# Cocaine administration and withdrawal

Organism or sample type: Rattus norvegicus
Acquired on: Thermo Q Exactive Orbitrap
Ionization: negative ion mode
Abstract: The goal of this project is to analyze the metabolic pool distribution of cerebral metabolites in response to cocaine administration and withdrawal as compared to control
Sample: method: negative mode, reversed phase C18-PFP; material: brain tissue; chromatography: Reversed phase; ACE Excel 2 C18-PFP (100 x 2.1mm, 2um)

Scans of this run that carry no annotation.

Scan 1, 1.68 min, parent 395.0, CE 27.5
{"MZ": [153.0,232.1,241.0,242.0,274.0,315.0],
 "i": [0.200,0.043,1.000,0.056,0.048,0.295]}

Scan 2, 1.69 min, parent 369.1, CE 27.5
{"MZ": [169.0,181.0,199.0,202.1,211.1,243.0,249.1,261.0,271.1,279.1,296.1,307.0,309.1,352.0],
 "i": [0.092,0.167,0.659,0.588,0.104,0.578,0.163,0.464,0.219,0.231,0.106,0.046,0.062,1.000]}

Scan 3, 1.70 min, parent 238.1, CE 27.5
{"MZ": [194.1],
 "i": [1.000]}

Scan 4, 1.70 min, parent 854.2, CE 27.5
{"MZ": [272.2,372.2,501.1,581.1,725.2,836.1],
 "i": [0.105,0.188,0.570,0.116,1.000,0.139]}

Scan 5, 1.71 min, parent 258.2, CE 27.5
{"MZ": [100.0,125.0,130.0,139.1,167.1,196.1,197.1,201.0,214.0,239.4,240.1,241.1],
 "i": [0.158,0.127,0.080,0.108,0.045,0.421,0.052,0.069,0.148,0.105,1.000,0.172]}

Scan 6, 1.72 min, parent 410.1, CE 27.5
{"MZ": [273.2,290.1,349.1,392.2,393.1],
 "i": [0.065,1.000,0.043,0.245,0.797]}

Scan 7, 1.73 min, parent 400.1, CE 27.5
{"MZ": [194.0,356.1],
 "i": [0.658,1.000]}

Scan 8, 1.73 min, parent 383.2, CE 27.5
{"MZ": [134.0,135.0,175.9,188.0,221.1,248.1,338.6],
 "i": [1.000,0.097,0.105,0.252,0.071,0.325,0.043]}

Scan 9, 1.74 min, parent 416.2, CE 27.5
{"MZ": [125.0,126.1,176.0,218.1,223.1,230.1,290.1,373.1,374.2,399.2],
 "i": [1.000,0.056,0.105,0.069,0.042,0.307,0.304,0.297,0.241,0.090]}

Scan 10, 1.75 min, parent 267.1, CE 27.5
{"MZ": [193.9,206.0,223.1,250.0,251.0],
 "i": [0.062,0.639,0.145,1.000,0.043]}

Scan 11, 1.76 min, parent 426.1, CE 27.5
{"MZ": [134.9,136.0,158.0,176.0,218.0,230.0,290.0,291.1,347.2,384.1],
 "i": [1.000,0.085,0.130,0.069,0.087,0.249,0.529,0.041,0.071,0.112]}

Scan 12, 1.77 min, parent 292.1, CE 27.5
{"MZ": [101.1,130.0,160.9,202.0,232.0,244.1,274.0],
 "i": [0.048,0.131,0.066,1.000,0.100,0.430,0.081]}

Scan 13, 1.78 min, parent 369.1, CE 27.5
{"MZ": [169.2,181.0,199.0,202.1,211.1,243.0,249.1,261.0,271.1,279.0,296.1,352.0],
 "i": [0.079,0.109,0.404,0.322,0.064,0.285,0.099,0.216,0.079,0.105,0.055,1.000]}

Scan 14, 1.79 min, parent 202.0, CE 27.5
{"MZ": [130.0],
 "i": [1.000]}

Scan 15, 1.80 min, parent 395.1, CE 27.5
{"MZ": [315.1,316.1],
 "i": [1.000,0.149]}

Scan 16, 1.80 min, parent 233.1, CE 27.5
{"MZ": [153.0,153.9],
 "i": [1.000,0.070]}

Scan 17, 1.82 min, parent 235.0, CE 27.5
{"MZ": [153.0,154.0,155.0],
 "i": [0.641,1.000,0.107]}

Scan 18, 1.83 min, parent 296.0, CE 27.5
{"MZ": [133.0,149.9,151.1,163.9,206.0,264.1,278.2],
 "i": [0.093,1.000,0.060,0.066,0.135,0.070,0.042]}

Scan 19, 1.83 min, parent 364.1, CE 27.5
{"MZ": [277.1,278.2,319.0],
 "i": [1.000,0.099,0.059]}

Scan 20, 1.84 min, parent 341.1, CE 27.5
{"MZ": [297.0],
 "i": [1.000]}

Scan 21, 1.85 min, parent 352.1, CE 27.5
{"MZ": [308.0],
 "i": [1.000]}

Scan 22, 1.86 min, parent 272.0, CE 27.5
{"MZ": [192.0,193.1],
 "i": [1.000,0.051]}

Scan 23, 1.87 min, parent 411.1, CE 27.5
{"MZ": [128.1,133.9,282.0],
 "i": [1.000,0.634,0.147]}

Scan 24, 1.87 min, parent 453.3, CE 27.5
{"MZ": [213.1,221.1,231.0,337.2,343.1,435.1],
 "i": [0.045,0.078,1.000,0.089,0.042,0.076]}

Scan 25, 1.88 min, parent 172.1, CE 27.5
{"MZ": [154.0,172.0],
 "i": [1.000,0.271]}

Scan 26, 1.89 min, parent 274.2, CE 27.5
{"MZ": [80.9,187.1,193.2,194.0,195.1,244.0],
 "i": [0.050,0.049,0.059,1.000,0.095,0.279]}

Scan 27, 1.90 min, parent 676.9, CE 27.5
{"MZ": [453.3,454.1,455.1,481.6,482.4,483.4,502.1,503.2,504.3,557.4,566.0,567.0,589.2,631.4,632.4,657.1,658.1,659.3],
 "i": [0.365,0.113,0.098,0.148,1.000,0.362,0.168,0.485,0.144,0.137,0.325,0.203,0.234,0.178,0.123,0.119,0.332,0.124]}

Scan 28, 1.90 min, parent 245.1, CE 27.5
{"MZ": [129.0,170.0,173.1,227.1],
 "i": [0.063,0.066,1.000,0.189]}

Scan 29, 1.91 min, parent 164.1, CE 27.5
{"MZ": [146.9,164.0],
 "i": [1.000,0.538]}

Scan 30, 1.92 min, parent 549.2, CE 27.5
{"MZ": [190.1,192.0,196.1,238.0,284.0,309.0,310.1,343.1,352.0,353.3,354.1,358.0,387.0],
 "i": [0.313,0.167,0.237,0.050,0.041,0.053,0.207,0.106,0.604,0.120,0.440,0.708,1.000]}

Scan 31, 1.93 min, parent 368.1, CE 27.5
{"MZ": [147.0,164.0,165.1,259.0,287.1,288.2,324.2,325.1,349.1,350.2,351.1],
 "i": [0.042,0.608,0.095,1.000,0.723,0.219,0.108,0.052,0.052,0.044,0.310]}

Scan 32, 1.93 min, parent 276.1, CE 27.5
{"MZ": [192.0,193.0,194.1,195.1,196.1],
 "i": [0.045,0.099,0.472,1.000,0.088]}

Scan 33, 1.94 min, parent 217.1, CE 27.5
{"MZ": [79.9,80.9,137.0,138.1,217.0],
 "i": [0.063,0.151,1.000,0.086,0.107]}

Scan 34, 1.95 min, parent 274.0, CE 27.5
{"MZ": [192.1,194.0,195.0],
 "i": [0.100,1.000,0.095]}

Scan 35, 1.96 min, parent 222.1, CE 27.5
{"MZ": [178.1],
 "i": [1.000]}

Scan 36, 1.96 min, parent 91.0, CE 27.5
{"MZ": [59.0,71.0,89.0,91.0],
 "i": [0.060,0.099,0.054,1.000]}

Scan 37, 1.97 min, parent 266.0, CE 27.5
{"MZ": [134.0],
 "i": [1.000]}

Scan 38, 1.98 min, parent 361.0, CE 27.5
{"MZ": [167.2,221.2,221.9,237.1,238.1,241.2,242.1,273.1,274.2,280.9,298.2,299.2,316.2,317.1,318.2,342.0,344.0,346.1],
 "i": [0.287,0.227,0.130,1.000,0.219,0.139,0.166,0.184,0.266,0.546,0.144,0.137,0.356,0.673,0.163,0.235,0.140,0.158]}

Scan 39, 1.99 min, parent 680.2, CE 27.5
{"MZ": [194.1,221.0,323.1,341.1,383.2,384.2,407.2,425.1,485.1,486.1],
 "i": [0.083,0.209,0.049,0.053,0.288,0.044,0.175,0.046,1.000,0.138]}

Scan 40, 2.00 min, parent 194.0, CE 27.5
{"MZ": [121.0,149.0,149.9,166.0,178.9,194.0],
 "i": [0.130,1.000,0.065,0.062,0.281,0.675]}

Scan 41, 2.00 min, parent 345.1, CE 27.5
{"MZ": [263.1,265.1,266.1],
 "i": [0.192,1.000,0.130]}

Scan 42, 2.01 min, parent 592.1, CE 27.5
{"MZ": [193.1,237.0,239.1,354.0,533.1,573.2,574.2],
 "i": [0.128,0.810,0.084,0.128,1.000,0.091,0.047]}

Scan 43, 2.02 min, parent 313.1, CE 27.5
{"MZ": [233.0,234.1],
 "i": [1.000,0.122]}

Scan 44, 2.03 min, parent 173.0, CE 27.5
{"MZ": [79.8,93.0,94.1,108.9,146.0,154.0,155.0,172.9],
 "i": [0.065,0.229,0.009,0.025,0.151,0.038,0.017,1.000]}

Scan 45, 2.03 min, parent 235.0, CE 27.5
{"MZ": [73.9,160.0,191.0],
 "i": [0.085,1.000,0.598]}

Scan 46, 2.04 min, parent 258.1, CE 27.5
{"MZ": [80.9,178.0,179.0],
 "i": [0.061,1.000,0.101]}

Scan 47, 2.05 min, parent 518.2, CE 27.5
{"MZ": [194.0],
 "i": [1.000]}

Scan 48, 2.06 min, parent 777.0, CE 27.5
{"MZ": [258.1],
 "i": [1.000]}

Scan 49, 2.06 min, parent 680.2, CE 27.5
{"MZ": [194.1,221.0,338.1,340.8,383.2,384.2,407.1,408.2,485.1,486.2],
 "i": [0.130,0.128,0.105,0.042,0.185,0.042,0.363,0.051,1.000,0.132]}

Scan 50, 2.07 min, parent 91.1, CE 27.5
{"MZ": [59.0,70.9,88.9,90.9],
 "i": [0.057,0.083,0.042,1.000]}

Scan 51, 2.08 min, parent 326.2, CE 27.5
{"MZ": [164.0,235.9,266.1,278.1,308.1],
 "i": [0.167,1.000,0.065,0.504,0.062]}

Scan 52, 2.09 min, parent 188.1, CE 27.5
{"MZ": [143.9],
 "i": [1.000]}

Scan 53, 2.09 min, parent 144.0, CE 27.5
{"MZ": [144.1],
 "i": [1.000]}

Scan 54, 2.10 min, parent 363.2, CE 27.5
{"MZ": [222.0,237.0,238.1,280.9,283.1],
 "i": [0.084,1.000,0.123,0.046,0.136]}

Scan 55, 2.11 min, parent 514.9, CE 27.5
{"MZ": [164.0,188.0,236.0,278.2,326.1],
 "i": [0.056,1.000,0.105,0.050,0.693]}

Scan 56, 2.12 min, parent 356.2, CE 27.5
{"MZ": [194.2],
 "i": [1.000]}

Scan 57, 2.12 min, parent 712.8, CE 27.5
{"MZ": [356.1],
 "i": [1.000]}

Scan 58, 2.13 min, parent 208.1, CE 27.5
{"MZ": [119.1,120.1,121.1,146.1,164.0,190.1],
 "i": [0.044,0.184,0.085,0.077,1.000,0.055]}

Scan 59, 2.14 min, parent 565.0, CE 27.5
{"MZ": [194.1,356.1],
 "i": [0.073,1.000]}

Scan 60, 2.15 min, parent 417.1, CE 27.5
{"MZ": [207.1,208.1],
 "i": [0.111,1.000]}

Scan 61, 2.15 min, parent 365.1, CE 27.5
{"MZ": [203.2,275.0,305.0,317.1,347.1],
 "i": [0.182,1.000,0.086,0.290,0.045]}

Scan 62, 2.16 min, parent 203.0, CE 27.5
{"MZ": [116.0,142.1,159.0,186.1],
 "i": [0.259,0.098,1.000,0.090]}

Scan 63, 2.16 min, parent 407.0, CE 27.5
{"MZ": [203.2],
 "i": [1.000]}

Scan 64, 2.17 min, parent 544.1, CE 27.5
{"MZ": [203.1],
 "i": [1.000]}

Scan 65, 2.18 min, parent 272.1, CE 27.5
{"MZ": [153.2,190.1,192.0,193.0,210.1,254.1],
 "i": [0.055,0.088,1.000,0.085,0.041,0.142]}

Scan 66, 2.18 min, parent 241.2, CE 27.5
{"MZ": [197.1,198.1],
 "i": [1.000,0.098]}

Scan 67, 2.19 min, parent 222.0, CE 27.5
{"MZ": [178.0],
 "i": [1.000]}

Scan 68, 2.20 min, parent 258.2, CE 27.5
{"MZ": [178.1,179.0,194.0],
 "i": [1.000,0.119,0.046]}

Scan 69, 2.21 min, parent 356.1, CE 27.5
{"MZ": [194.1],
 "i": [1.000]}

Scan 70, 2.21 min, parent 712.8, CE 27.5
{"MZ": [354.2,355.2,356.1,549.0,635.6,694.4,703.8],
 "i": [0.088,0.076,1.000,0.041,0.048,0.068,0.073]}

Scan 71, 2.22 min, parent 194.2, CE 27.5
{"MZ": [122.9,124.1,135.0,194.1],
 "i": [1.000,0.074,0.214,0.534]}

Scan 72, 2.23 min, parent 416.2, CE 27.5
{"MZ": [373.3,398.3,399.1],
 "i": [0.072,0.198,1.000]}

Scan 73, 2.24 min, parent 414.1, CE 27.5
{"MZ": [190.0,396.1,397.1],
 "i": [0.063,0.183,1.000]}

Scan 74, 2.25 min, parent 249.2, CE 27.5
{"MZ": [113.0,131.0,174.0],
 "i": [0.049,1.000,0.077]}
